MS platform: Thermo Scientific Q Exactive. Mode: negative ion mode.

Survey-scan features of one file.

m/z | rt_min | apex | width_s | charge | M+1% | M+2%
140.035 | 3.09 | 2.8e5 | 7 | - | - | -
158.009 | 3.09 | 2.1e5 | 8 | - | - | -
112.041 | 3.09 | 1.2e5 | 75 | - | - | -
124.991 | 3.09 | 1.2e5 | 9 | - | - | -
182.009 | 3.09 | 8.8e4 | 8 | - | - | -
141.092 | 3.09 | 5.0e4 | 32 | - | - | -
120.987 | 3.09 | 5.0e4 | 45 | - | - | -
167.002 | 3.09 | 4.0e4 | 8 | - | - | -
155.035 | 3.09 | 3.4e4 | 34 | - | - | -
125.036 | 3.09 | 3.0e4 | 109 | - | - | -
219.051 | 3.09 | 2.9e4 | 5 | - | - | -
96.960 | 3.10 | 2.8e5 | 8 | - | - | -
182.997 | 3.10 | 6.3e4 | 9 | - | - | -
166.996 | 3.10 | 5.3e4 | 11 | - | - | -
169.051 | 3.10 | 4.8e4 | 40 | - | - | -
194.997 | 3.10 | 4.7e4 | 8 | - | - | -
271.228 | 3.10 | 4.6e4 | 98 | - | - | -
225.023 | 3.10 | 4.6e4 | 7 | - | - | -
166.018 | 3.10 | 4.6e4 | 8 | - | - | -
196.025 | 3.10 | 3.6e4 | 9 | - | - | -
197.082 | 3.10 | 3.5e4 | 23 | - | - | -
213.113 | 3.10 | 3.1e4 | 19 | - | - | -
202.072 | 3.11 | 1.4e5 | 9 | - | - | -
143.035 | 3.11 | 1.1e5 | 18 | - | - | -
292.011 | 3.11 | 4.4e4 | 8 | - | - | -
137.987 | 3.11 | 3.8e4 | 12 | - | - | -
125.024 | 3.11 | 3.0e4 | 18 | - | - | -
99.045 | 3.12 | 1.8e5 | 23 | - | - | -
191.056 | 3.12 | 1.2e5 | 11 | - | - | -
191.020 | 3.12 | 1.1e5 | 29 | - | - | -
136.892 | 3.13 | 2.2e5 | 12 | - | - | -
254.034 | 3.13 | 1.8e5 | 8 | - | - | -
150.023 | 3.13 | 1.4e5 | 9 | - | - | -
162.049 | 3.13 | 9.0e4 | 9 | - | - | -
135.895 | 3.13 | 8.6e4 | 9 | - | - | -
430.390 | 3.13 | 8.4e4 | 61 | - | - | -
86.025 | 3.13 | 7.5e4 | 16 | - | - | -
241.217 | 3.13 | 5.9e4 | 79 | - | - | -
161.009 | 3.13 | 4.6e4 | 14 | - | - | -
259.130 | 3.13 | 3.9e4 | 5 | - | - | -
257.103 | 3.13 | 3.6e4 | 38 | - | - | -
166.984 | 3.13 | 3.1e4 | 49 | - | - | -
173.045 | 3.14 | 3.0e5 | 15 | - | - | -
390.294 | 3.14 | 7.0e4 | 61 | - | - | -
149.061 | 3.14 | 4.9e4 | 77 | - | - | -
132.900 | 3.14 | 4.0e4 | 6 | - | - | -
322.069 | 3.14 | 3.3e4 | 3 | - | - | -
128.045 | 3.14 | 3.0e4 | 78 | - | - | -
87.045 | 3.15 | 2.0e5 | 43 | - | - | -
155.108 | 3.15 | 4.1e4 | 31 | - | - | -
170.080 | 3.15 | 3.1e4 | 23 | - | - | -
138.971 | 3.16 | 2.0e5 | 23 | - | - | -
101.061 | 3.16 | 1.9e5 | 80 | - | - | -
126.056 | 3.16 | 1.8e5 | 178 | - | - | -
76.970 | 3.16 | 6.3e4 | 35 | - | - | -
95.980 | 3.16 | 4.6e4 | 51 | - | - | -
229.992 | 3.16 | 4.1e4 | 7 | - | - | -
118.014 | 3.16 | 3.6e4 | 6 | - | - | -
193.108 | 3.16 | 3.1e4 | 78 | - | - | -
431.393 | 3.16 | 3.0e4 | 17 | - | - | -
213.186 | 3.17 | 5.3e4 | 84 | - | - | -
211.134 | 3.17 | 5.1e4 | 37 | - | - | -
118.023 | 3.17 | 5.0e4 | 55 | - | - | -
146.054 | 3.17 | 4.7e4 | 15 | - | - | -
132.992 | 3.17 | 3.1e4 | 4 | - | - | -
239.060 | 3.17 | 6.2e4 | 155 | - | - | -
269.249 | 3.17 | 3.5e4 | 68 | - | - | -
349.187 | 3.17 | 3.1e4 | 37 | - | - | -
181.135 | 3.19 | 7.1e4 | 88 | - | - | -
136.991 | 3.20 | 7.4e4 | 73 | - | - | -
145.071 | 3.20 | 5.5e4 | 4 | - | - | -
83.001 | 3.20 | 5.5e4 | 6 | - | - | -
213.094 | 3.20 | 4.0e4 | 35 | - | - | -
375.202 | 3.20 | 3.1e4 | 33 | - | - | -
255.197 | 3.21 | 3.5e4 | 67 | - | - | -
326.188 | 3.23 | 7.1e4 | 50 | - | - | -
265.148 | 3.23 | 3.4e4 | 20 | - | - | -
170.082 | 3.23 | 3.0e4 | 27 | - | - | -
294.179 | 3.23 | 3.0e4 | 9 | - | - | -
188.046 | 3.23 | 3.0e4 | 20 | - | - | -
226.075 | 3.24 | 1.2e5 | 22 | - | - | -
313.165 | 3.24 | 3.6e4 | 19 | - | - | -
297.153 | 3.25 | 2.4e5 | 57 | 1 | 22 | -
281.249 | 3.25 | 1.0e5 | 101 | - | - | -
181.966 | 3.25 | 9.9e4 | 41 | - | - | -
297.243 | 3.25 | 7.9e4 | 83 | - | - | -
391.197 | 3.25 | 3.5e4 | 42 | - | - | -
242.961 | 3.25 | 3.2e4 | 7 | - | - | -
112.052 | 3.25 | 3.2e4 | 39 | - | - | -
154.940 | 3.25 | 2.9e4 | 51 | - | - | -
131.071 | 3.25 | 1.5e5 | 86 | - | - | -
156.998 | 3.25 | 8.7e4 | 71 | - | - | -
180.034 | 3.25 | 5.4e4 | 40 | - | - | -
183.963 | 3.25 | 3.5e4 | 36 | - | - | -
194.906 | 3.26 | 1.1e5 | 42 | - | - | -
119.947 | 3.26 | 5.5e4 | 17 | - | - | -
196.011 | 3.26 | 4.6e4 | 27 | - | - | -
299.202 | 3.27 | 7.4e4 | 74 | 1 | 26 | -
301.217 | 3.27 | 7.4e4 | 60 | - | - | -
339.200 | 3.27 | 6.4e4 | 61 | - | - | -
198.954 | 3.27 | 6.0e4 | 39 | - | - | -
131.084 | 3.28 | 1.7e5 | 38 | - | - | -
200.174 | 3.28 | 3.8e4 | 63 | - | - | -
118.970 | 3.29 | 3.0e4 | 37 | - | - | -
129.092 | 3.33 | 1.2e5 | 99 | - | - | -
242.078 | 3.33 | 4.6e4 | 21 | - | - | -
82.030 | 3.34 | 1.5e5 | 76 | - | - | -
156.001 | 3.34 | 1.3e5 | 75 | - | - | -
131.139 | 3.34 | 3.4e4 | 26 | - | - | -
250.145 | 3.35 | 3.8e4 | 126 | - | - | -
322.069 | 3.35 | 2.9e4 | 21 | - | - | -
156.005 | 3.36 | 6.7e4 | 57 | - | - | -
139.020 | 3.36 | 3.2e4 | 59 | - | - | -
206.942 | 3.37 | 4.5e4 | 111 | - | - | -
124.984 | 3.37 | 2.9e4 | 30 | - | - | -
142.998 | 3.38 | 5.9e4 | 20 | - | - | -
384.088 | 3.39 | 5.1e4 | 30 | - | - | -
252.074 | 3.41 | 4.3e4 | 55 | - | - | -
83.001 | 3.42 | 5.5e4 | 18 | - | - | -
149.047 | 3.43 | 1.1e5 | 31 | - | - | -
106.041 | 3.44 | 1.1e5 | 29 | - | - | -
105.046 | 3.44 | 4.1e4 | 33 | - | - | -
83.050 | 3.44 | 3.7e4 | 7 | - | - | -
130.039 | 3.45 | 2.7e5 | 4 | 1 | 11 | -
185.155 | 3.45 | 6.5e4 | 90 | - | - | -
230.047 | 3.46 | 9.0e4 | 28 | - | - | -
150.039 | 3.46 | 8.6e4 | 29 | - | - | -
362.106 | 3.48 | 3.7e4 | 24 | - | - | -
91.030 | 3.48 | 3.1e4 | 70 | - | - | -
171.139 | 3.49 | 2.0e5 | 99 | - | - | -
227.202 | 3.49 | 9.6e4 | 92 | - | - | -
161.936 | 3.49 | 7.4e4 | 30 | - | - | -
164.984 | 3.49 | 6.1e4 | 88 | - | - | -
115.921 | 3.49 | 4.0e4 | 42 | - | - | -
236.096 | 3.49 | 3.6e4 | 51 | - | - | -
241.156 | 3.49 | 3.6e4 | 75 | - | - | -
277.084 | 3.49 | 3.1e4 | 31 | - | - | -
205.160 | 3.50 | 5.5e4 | 59 | - | - | -
142.925 | 3.50 | 5.3e4 | 33 | - | - | -
158.127 | 3.50 | 3.6e4 | 88 | - | - | -
519.347 | 3.50 | 3.4e4 | 42 | - | - | -
159.939 | 3.51 | 1.5e5 | 66 | - | - | -
80.917 | 3.52 | 4.4e4 | 79 | - | - | -
140.964 | 3.53 | 1.4e5 | 12 | - | - | -
140.994 | 3.53 | 3.2e4 | 36 | - | - | -
199.170 | 3.54 | 2.5e5 | 85 | - | - | -
158.939 | 3.55 | 2.7e5 | 71 | - | - | -
120.987 | 3.55 | 3.1e4 | 8 | - | - | -
143.108 | 3.57 | 2.7e5 | 115 | - | - | -
130.040 | 3.58 | 3.0e5 | 6 | - | - | -
164.058 | 3.58 | 1.1e5 | 16 | - | - | -
204.942 | 3.59 | 2.9e4 | 59 | - | - | -
158.941 | 3.60 | 2.9e4 | 42 | - | - | -
123.964 | 3.62 | 1.3e5 | 12 | - | - | -
124.052 | 3.62 | 1.3e5 | 4 | - | - | -
117.929 | 3.62 | 7.3e4 | 51 | - | - | -
141.071 | 3.63 | 1.6e5 | 2 | - | - | -
79.957 | 3.65 | 3.0e5 | 19 | - | - | -
176.984 | 3.65 | 3.4e4 | 38 | - | - | -
143.991 | 3.67 | 3.6e4 | 40 | - | - | -
115.077 | 3.68 | 2.5e5 | 93 | - | - | -
140.963 | 3.68 | 1.8e5 | 7 | - | - | -
243.010 | 3.69 | 7.2e4 | 180 | - | - | -
78.919 | 3.69 | 3.5e4 | 79 | - | - | -
83.001 | 3.71 | 5.8e4 | 24 | - | - | -
181.009 | 3.74 | 3.7e4 | 36 | - | - | -
130.040 | 3.75 | 1.5e5 | 3 | - | - | -
140.964 | 3.75 | 1.3e5 | 4 | - | - | -
165.034 | 3.76 | 8.4e4 | 31 | - | - | -
151.061 | 3.77 | 3.7e4 | 62 | - | - | -
123.964 | 3.79 | 2.7e5 | 4 | - | - | -
130.135 | 3.79 | 1.7e5 | 2 | - | - | -
182.922 | 3.80 | 3.4e4 | 8 | - | - | -
564.997 | 3.82 | 4.2e4 | 20 | - | - | -
142.998 | 3.82 | 3.9e4 | 23 | - | - | -
337.044 | 3.82 | 3.2e4 | 8 | - | - | -
341.979 | 3.84 | 3.6e4 | 11 | - | - | -
150.023 | 3.85 | 1.9e5 | 11 | - | - | -
80.965 | 3.85 | 4.3e4 | 12 | - | - | -
81.953 | 3.86 | 9.2e4 | 13 | - | - | -
208.025 | 3.86 | 4.2e4 | 39 | - | - | -
105.019 | 3.86 | 3.4e4 | 9 | - | - | -
96.009 | 3.86 | 3.2e4 | 75 | - | - | -
118.005 | 3.86 | 3.2e4 | 73 | - | - | -
125.004 | 3.87 | 1.8e5 | 14 | - | - | -
141.071 | 3.87 | 1.7e5 | 6 | - | - | -
251.018 | 3.87 | 6.4e4 | 10 | - | - | -
499.051 | 3.87 | 6.3e4 | 10 | - | - | -
83.050 | 3.87 | 5.3e4 | 9 | - | - | -
187.003 | 3.87 | 4.2e4 | 13 | - | - | -
251.071 | 3.88 | 2.7e5 | 51 | - | - | -
106.981 | 3.88 | 1.4e5 | 14 | - | - | -
418.001 | 3.88 | 1.2e5 | 18 | - | - | -
521.033 | 3.88 | 7.8e4 | 11 | - | - | -
146.025 | 3.88 | 6.5e4 | 104 | - | - | -
119.050 | 3.88 | 6.2e4 | 33 | - | - | -
187.072 | 3.88 | 5.7e4 | 11 | - | - | -
543.015 | 3.88 | 5.2e4 | 15 | - | - | -
137.987 | 3.88 | 5.1e4 | 14 | - | - | -
419.957 | 3.88 | 5.0e4 | 10 | - | - | -
646.048 | 3.88 | 4.7e4 | 7 | - | - | -
111.947 | 3.88 | 4.2e4 | 14 | - | - | -
401.946 | 3.88 | 3.4e4 | 6 | - | - | -
124.051 | 3.89 | 3.1e5 | 3 | - | - | -
164.035 | 3.89 | 2.6e5 | 44 | - | - | -
103.004 | 3.89 | 2.4e5 | 54 | - | - | -
188.056 | 3.89 | 1.5e5 | 34 | - | - | -
163.040 | 3.89 | 7.5e4 | 50 | - | - | -
127.007 | 3.89 | 4.8e4 | 11 | - | - | -
250.025 | 3.89 | 3.1e4 | 11 | - | - | -
183.005 | 3.90 | 3.0e5 | 41 | - | - | -
140.963 | 3.90 | 1.9e5 | 15 | - | - | -
119.934 | 3.90 | 3.8e4 | 10 | - | - | -
167.010 | 3.91 | 3.2e5 | 38 | - | - | -
124.991 | 3.91 | 1.5e5 | 16 | - | - | -
273.000 | 3.91 | 8.3e4 | 23 | - | - | -
120.018 | 3.92 | 3.4e4 | 8 | - | - | -
193.025 | 3.92 | 3.2e4 | 39 | - | - | -
141.070 | 3.93 | 1.9e5 | 16 | - | - | -
124.023 | 3.93 | 3.7e4 | 6 | - | - | -
310.996 | 3.95 | 4.8e4 | 38 | - | - | -
116.032 | 3.97 | 4.9e4 | 14 | - | - | -
353.007 | 3.99 | 4.0e4 | 29 | - | - | -
176.093 | 4.00 | 1.2e5 | 29 | - | - | -
141.071 | 4.01 | 2.1e5 | 5 | - | - | -
211.000 | 4.03 | 1.3e5 | 38 | - | - | -
123.963 | 4.06 | 3.2e5 | 10 | - | - | -
130.040 | 4.06 | 6.2e4 | 9 | - | - | -
83.050 | 4.06 | 3.2e4 | 6 | - | - | -
140.964 | 4.07 | 2.4e5 | 16 | - | - | -
83.001 | 4.07 | 5.1e4 | 13 | - | - | -
327.063 | 4.07 | 4.4e4 | 35 | - | - | -
120.987 | 4.07 | 3.6e4 | 13 | - | - | -
168.013 | 4.08 | 5.2e4 | 35 | - | - | -
262.070 | 4.10 | 6.9e4 | 42 | - | - | -
116.112 | 4.20 | 9.2e4 | 8 | - | - | -
116.032 | 4.22 | 1.1e5 | 13 | - | - | -
124.052 | 4.23 | 2.1e5 | 4 | - | - | -
225.052 | 4.23 | 3.2e4 | 24 | - | - | -
141.071 | 4.25 | 2.2e5 | 7 | - | - | -
123.964 | 4.25 | 2.1e5 | 11 | - | - | -
123.989 | 4.25 | 3.4e4 | 23 | - | - | -
210.016 | 4.26 | 6.4e4 | 24 | - | - | -
166.994 | 4.26 | 5.6e4 | 78 | - | - | -
98.949 | 4.27 | 4.5e4 | 46 | - | - | -
182.922 | 4.28 | 1.0e5 | 15 | - | - | -
226.012 | 4.28 | 4.6e4 | 20 | - | - | -
140.963 | 4.29 | 2.6e5 | 4 | - | - | -
222.016 | 4.29 | 2.0e5 | 41 | - | - | -
130.040 | 4.29 | 3.9e4 | 42 | - | - | -
269.964 | 4.29 | 3.0e4 | 43 | - | - | -
166.014 | 4.31 | 1.9e5 | 44 | - | - | -
226.019 | 4.31 | 5.3e4 | 20 | - | - | -
165.038 | 4.32 | 1.9e5 | 72 | - | - | -
120.035 | 4.32 | 7.6e4 | 148 | - | - | -
142.998 | 4.32 | 3.9e4 | 21 | - | - | -
138.020 | 4.33 | 2.7e5 | 179 | - | - | -
122.025 | 4.33 | 8.2e4 | 61 | - | - | -
148.906 | 4.34 | 1.4e5 | 16 | - | - | -
253.031 | 4.34 | 9.6e4 | 31 | - | - | -
163.015 | 4.34 | 3.6e4 | 45 | - | - | -
141.070 | 4.35 | 2.7e5 | 15 | - | - | -
164.042 | 4.35 | 9.8e4 | 55 | - | - | -
161.082 | 4.36 | 1.1e5 | 40 | - | - | -
195.051 | 4.38 | 3.3e5 | 85 | - | - | -
114.936 | 4.38 | 1.8e5 | 84 | - | - | -
153.092 | 4.38 | 4.9e4 | 18 | - | - | -
307.140 | 4.38 | 4.0e4 | 14 | - | - | -
212.031 | 4.38 | 3.8e4 | 12 | - | - | -
146.054 | 4.38 | 3.6e4 | 80 | - | - | -
365.181 | 4.38 | 3.1e4 | 6 | - | - | -
162.020 | 4.38 | 3.1e4 | 83 | - | - | -
224.031 | 4.38 | 3.1e4 | 10 | - | - | -
135.045 | 4.39 | 1.5e5 | 184 | - | - | -
335.171 | 4.39 | 6.6e4 | 14 | - | - | -
122.061 | 4.39 | 6.3e4 | 14 | - | - | -
139.015 | 4.39 | 6.1e4 | 21 | - | - | -
426.198 | 4.39 | 4.9e4 | 19 | - | - | -
271.119 | 4.39 | 4.5e4 | 18 | - | - | -
460.330 | 4.39 | 4.4e4 | 16 | - | - | -
120.987 | 4.39 | 4.4e4 | 42 | - | - | -
405.213 | 4.39 | 4.1e4 | 15 | - | - | -
153.056 | 4.39 | 4.1e4 | 18 | - | - | -
168.030 | 4.39 | 3.8e4 | 37 | - | - | -
303.181 | 4.39 | 3.7e4 | 11 | - | - | -
393.213 | 4.39 | 3.7e4 | 12 | - | - | -
329.161 | 4.39 | 3.6e4 | 17 | - | - | -
137.987 | 4.39 | 3.5e4 | 18 | - | - | -
151.076 | 4.39 | 3.4e4 | 21 | - | - | -
343.176 | 4.39 | 3.0e4 | 9 | - | - | -
152.919 | 4.39 | 3.0e4 | 6 | - | - | -
177.040 | 4.39 | 2.9e4 | 8 | - | - | -
114.056 | 4.40 | 2.9e5 | 20 | - | - | -
265.075 | 4.40 | 1.5e5 | 12 | - | - | -
184.098 | 4.40 | 9.0e4 | 16 | - | - | -
111.045 | 4.40 | 8.3e4 | 23 | - | - | -
95.050 | 4.40 | 6.7e4 | 10 | - | - | -
180.034 | 4.40 | 6.6e4 | 13 | - | - | -
275.114 | 4.40 | 6.3e4 | 17 | - | - | -
137.061 | 4.40 | 6.3e4 | 10 | - | - | -
148.040 | 4.40 | 5.7e4 | 14 | - | - | -
133.992 | 4.40 | 5.7e4 | 13 | - | - | -
281.108 | 4.40 | 5.7e4 | 15 | - | - | -
195.077 | 4.40 | 5.2e4 | 18 | - | - | -
352.213 | 4.40 | 4.3e4 | 9 | - | - | -
140.987 | 4.40 | 3.7e4 | 27 | - | - | -
176.984 | 4.40 | 3.5e4 | 30 | - | - | -
327.181 | 4.40 | 3.3e4 | 7 | - | - | -
199.009 | 4.40 | 2.9e4 | 23 | - | - | -
215.092 | 4.41 | 2.2e5 | 81 | - | - | -
148.906 | 4.41 | 1.5e5 | 8 | - | - | -
317.161 | 4.41 | 1.2e5 | 10 | - | - | -
102.020 | 4.41 | 1.1e5 | 12 | - | - | -
305.161 | 4.41 | 1.0e5 | 11 | - | - | -
165.030 | 4.41 | 9.7e4 | 11 | - | - | -
241.108 | 4.41 | 8.8e4 | 12 | - | - | -
136.017 | 4.41 | 8.2e4 | 152 | - | - | -
191.020 | 4.41 | 8.2e4 | 45 | - | - | -
333.156 | 4.41 | 8.0e4 | 17 | - | - | -
81.953 | 4.41 | 6.9e4 | 14 | - | - | -
299.150 | 4.41 | 6.6e4 | 9 | - | - | -
331.176 | 4.41 | 6.3e4 | 13 | - | - | -
257.140 | 4.41 | 5.6e4 | 21 | - | - | -
100.004 | 4.41 | 5.5e4 | 80 | - | - | -
103.025 | 4.41 | 5.4e4 | 54 | - | - | -
321.156 | 4.41 | 5.0e4 | 11 | - | - | -
359.208 | 4.41 | 4.2e4 | 12 | - | - | -
345.155 | 4.41 | 4.2e4 | 9 | - | - | -
433.244 | 4.41 | 4.1e4 | 12 | - | - | -
139.051 | 4.41 | 4.1e4 | 14 | - | - | -
280.957 | 4.41 | 4.0e4 | 6 | - | - | -
153.982 | 4.41 | 3.8e4 | 17 | - | - | -
213.113 | 4.41 | 3.8e4 | 20 | - | - | -
120.987 | 4.41 | 3.6e4 | 8 | - | - | -
389.218 | 4.41 | 3.4e4 | 10 | - | - | -
246.003 | 4.41 | 3.4e4 | 72 | - | - | -
333.192 | 4.41 | 3.3e4 | 9 | - | - | -
205.004 | 4.41 | 3.3e4 | 4 | - | - | -
200.093 | 4.41 | 3.3e4 | 8 | - | - | -
263.150 | 4.41 | 3.2e4 | 5 | - | - | -
437.239 | 4.41 | 3.2e4 | 9 | - | - | -
221.155 | 4.41 | 3.1e4 | 16 | - | - | -
484.240 | 4.41 | 3.1e4 | 8 | - | - | -
285.134 | 4.41 | 2.9e4 | 11 | - | - | -
155.071 | 4.42 | 2.9e5 | 14 | 1 | 9 | -
259.119 | 4.42 | 2.8e5 | 27 | 1 | 13 | -
198.075 | 4.42 | 2.6e5 | 29 | - | - | -
185.082 | 4.42 | 2.2e5 | 153 | - | - | -
277.129 | 4.42 | 1.9e5 | 20 | - | - | -
151.040 | 4.42 | 1.7e5 | 186 | - | - | -
231.087 | 4.42 | 1.3e5 | 79 | - | - | -
217.108 | 4.42 | 1.2e5 | 17 | - | - | -
129.019 | 4.42 | 1.2e5 | 18 | - | - | -
291.145 | 4.42 | 1.1e5 | 20 | - | - | -
243.124 | 4.42 | 9.9e4 | 113 | - | - | -
180.030 | 4.42 | 9.6e4 | 46 | - | - | -
95.025 | 4.42 | 8.8e4 | 140 | - | - | -
289.129 | 4.42 | 8.6e4 | 18 | - | - | -
363.203 | 4.42 | 8.4e4 | 10 | - | - | -
163.024 | 4.42 | 7.4e4 | 11 | - | - | -
275.150 | 4.42 | 7.4e4 | 13 | - | - | -
361.187 | 4.42 | 6.2e4 | 14 | - | - | -
379.198 | 4.42 | 6.0e4 | 8 | - | - | -
375.202 | 4.42 | 5.8e4 | 10 | - | - | -
315.145 | 4.42 | 5.7e4 | 11 | - | - | -
151.051 | 4.42 | 5.6e4 | 22 | - | - | -
349.187 | 4.42 | 5.2e4 | 17 | - | - | -
421.244 | 4.42 | 5.1e4 | 11 | - | - | -
230.103 | 4.42 | 4.4e4 | 15 | - | - | -
289.166 | 4.42 | 4.1e4 | 6 | - | - | -
287.150 | 4.42 | 4.0e4 | 24 | - | - | -
245.139 | 4.42 | 3.9e4 | 15 | - | - | -
403.234 | 4.42 | 3.9e4 | 9 | - | - | -
359.171 | 4.42 | 3.8e4 | 12 | - | - | -
196.025 | 4.42 | 3.7e4 | 25 | - | - | -
259.155 | 4.42 | 3.6e4 | 14 | - | - | -
183.037 | 4.42 | 3.6e4 | 20 | - | - | -
161.884 | 4.42 | 3.6e4 | 14 | - | - | -
283.155 | 4.42 | 3.5e4 | 11 | - | - | -
417.213 | 4.42 | 3.5e4 | 8 | - | - | -
331.140 | 4.42 | 3.2e4 | 11 | - | - | -
154.051 | 4.42 | 3.2e4 | 34 | - | - | -
263.068 | 4.42 | 2.9e4 | 18 | - | - | -
143.991 | 4.43 | 2.3e5 | 12 | - | - | -
97.066 | 4.43 | 2.1e5 | 12 | - | - | -
123.057 | 4.43 | 1.2e5 | 106 | - | - | -
203.093 | 4.43 | 1.1e5 | 30 | - | - | -
187.003 | 4.43 | 9.4e4 | 11 | - | - | -
105.955 | 4.43 | 8.6e4 | 41 | - | - | -
347.171 | 4.43 | 7.7e4 | 12 | - | - | -
139.077 | 4.43 | 6.3e4 | 12 | - | - | -
108.046 | 4.43 | 6.2e4 | 131 | - | - | -
161.885 | 4.43 | 5.8e4 | 14 | - | - | -
85.004 | 4.43 | 4.6e4 | 28 | - | - | -
87.020 | 4.43 | 4.2e4 | 14 | - | - | -
109.030 | 4.43 | 3.9e4 | 16 | - | - | -
301.129 | 4.43 | 3.7e4 | 15 | - | - | -
387.203 | 4.43 | 3.6e4 | 14 | - | - | -
80.965 | 4.43 | 3.5e4 | 14 | - | - | -
195.103 | 4.43 | 3.3e4 | 12 | - | - | -
